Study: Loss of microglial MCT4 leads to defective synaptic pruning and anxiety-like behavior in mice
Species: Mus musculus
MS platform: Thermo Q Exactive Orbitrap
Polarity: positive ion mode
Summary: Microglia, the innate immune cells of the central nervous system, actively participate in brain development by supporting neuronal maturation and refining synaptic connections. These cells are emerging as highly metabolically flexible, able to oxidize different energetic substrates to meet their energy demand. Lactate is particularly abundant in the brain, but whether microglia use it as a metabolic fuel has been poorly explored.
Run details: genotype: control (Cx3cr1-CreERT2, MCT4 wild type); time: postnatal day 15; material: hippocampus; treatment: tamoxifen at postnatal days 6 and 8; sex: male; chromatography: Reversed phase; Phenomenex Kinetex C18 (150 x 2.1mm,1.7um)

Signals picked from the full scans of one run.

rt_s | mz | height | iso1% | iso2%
201 | 87.062 | 7.1e3 | - | -
201 | 354.319 | 6.2e3 | - | -
201 | 849.560 | 4.6e3 | - | -
201 | 217.105 | 4.6e3 | - | -
201 | 90.065 | 4.5e3 | - | -
201 | 89.841 | 4.2e3 | - | -
201 | 89.393 | 3.7e3 | - | -
201 | 544.338 | 3.7e3 | - | -
201 | 85.048 | 3.6e3 | - | -
201 | 747.574 | 3.3e3 | - | -
201 | 813.522 | 3.3e3 | - | -
201 | 401.346 | 3.1e3 | - | -
201 | 810.502 | 3.1e3 | - | -
201 | 156.042 | 2.8e3 | - | -
201 | 410.849 | 2.8e3 | - | -
201 | 365.321 | 2.7e3 | - | -
201 | 344.201 | 2.5e3 | - | -
201 | 494.810 | 2.5e3 | - | -
201 | 510.784 | 2.4e3 | - | -
201 | 866.530 | 2.4e3 | - | -
201 | 151.123 | 2.3e3 | - | -
201 | 394.875 | 2.1e3 | - | -
201 | 137.116 | 2.1e3 | - | -
202 | 817.054 | 3.3e3 | - | -
202 | 167.118 | 2.4e3 | - | -
202 | 809.082 | 2.1e3 | - | -
202 | 89.069 | 2.2e4 | - | -
202 | 176.092 | 5.2e3 | - | -
202 | 101.067 | 2.8e3 | - | -
202 | 299.110 | 2.3e3 | - | -
203 | 74.097 | 3.9e4 | - | -
203 | 94.065 | 4.1e3 | - | -
204 | 90.091 | 2.5e3 | - | -
204 | 146.980 | 6.0e5 | - | -
204 | 105.954 | 1.7e4 | - | -
204 | 336.326 | 8.7e3 | - | -
204 | 771.513 | 3.9e3 | - | -
204 | 89.841 | 2.8e3 | - | -
206 | 170.097 | 3.7e5 | - | -
206 | 74.071 | 6.9e4 | - | -
206 | 483.076 | 2.8e4 | 32 | 32
206 | 467.102 | 1.9e4 | 34 | 25
206 | 445.120 | 3.8e3 | - | -
206 | 344.262 | 4.3e3 | - | -
207 | 115.070 | 4.2e3 | - | -
207 | 294.939 | 4.1e3 | - | -
207 | 370.278 | 3.8e3 | - | -
207 | 797.529 | 3.8e3 | - | -
207 | 324.244 | 3.6e3 | - | -
207 | 148.936 | 3.5e3 | - | -
207 | 873.543 | 3.1e3 | - | -
207 | 90.065 | 2.7e3 | - | -
207 | 342.861 | 2.6e3 | - | -
207 | 186.981 | 2.3e3 | - | -
208 | 170.097 | 3.9e5 | - | -
208 | 69.045 | 2.5e5 | - | -
208 | 90.977 | 1.5e5 | 2 | -
208 | 145.986 | 9.3e4 | 3 | 44
208 | 104.107 | 8.6e4 | - | -
208 | 80.948 | 6.8e4 | - | -
208 | 103.955 | 6.5e4 | - | -
208 | 122.925 | 4.2e4 | - | -
208 | 74.097 | 3.8e4 | - | -
208 | 79.990 | 3.2e4 | - | -
208 | 105.954 | 2.9e4 | - | -
208 | 144.978 | 1.9e4 | - | -
208 | 74.060 | 1.5e4 | - | -
208 | 144.988 | 1.4e4 | - | -
208 | 106.951 | 1.0e4 | - | -
208 | 274.873 | 9.4e3 | - | -
208 | 242.284 | 8.9e3 | 20 | -
208 | 73.029 | 8.3e3 | - | -
208 | 258.900 | 7.4e3 | - | -
208 | 815.540 | 7.0e3 | - | -
208 | 87.062 | 5.8e3 | - | -
208 | 110.522 | 5.4e3 | - | -
208 | 124.923 | 5.3e3 | - | -
208 | 94.065 | 5.2e3 | - | -
208 | 123.972 | 4.5e3 | - | -
208 | 89.841 | 3.0e3 | - | -
208 | 132.987 | 2.6e3 | - | -
208 | 792.495 | 2.5e3 | - | -
208 | 132.102 | 2.3e3 | - | -
208 | 379.238 | 1.5e4 | - | -
208 | 381.352 | 4.3e3 | - | -
208 | 900.569 | 2.5e3 | - | -
208 | 284.331 | 2.2e3 | - | -
209 | 179.093 | 2.2e4 | - | -
210 | 81.045 | 1.7e5 | - | -
210 | 113.071 | 1.1e5 | 6 | -
210 | 99.055 | 6.2e4 | - | -
210 | 140.082 | 6.2e4 | - | -
210 | 85.040 | 4.7e4 | - | -
210 | 95.060 | 1.9e4 | - | -
210 | 71.061 | 1.7e4 | - | -
210 | 98.071 | 1.2e4 | - | -
210 | 97.076 | 9.7e3 | - | -
210 | 85.076 | 8.0e3 | - | -
210 | 117.066 | 7.5e3 | - | -
210 | 120.056 | 5.3e3 | - | -
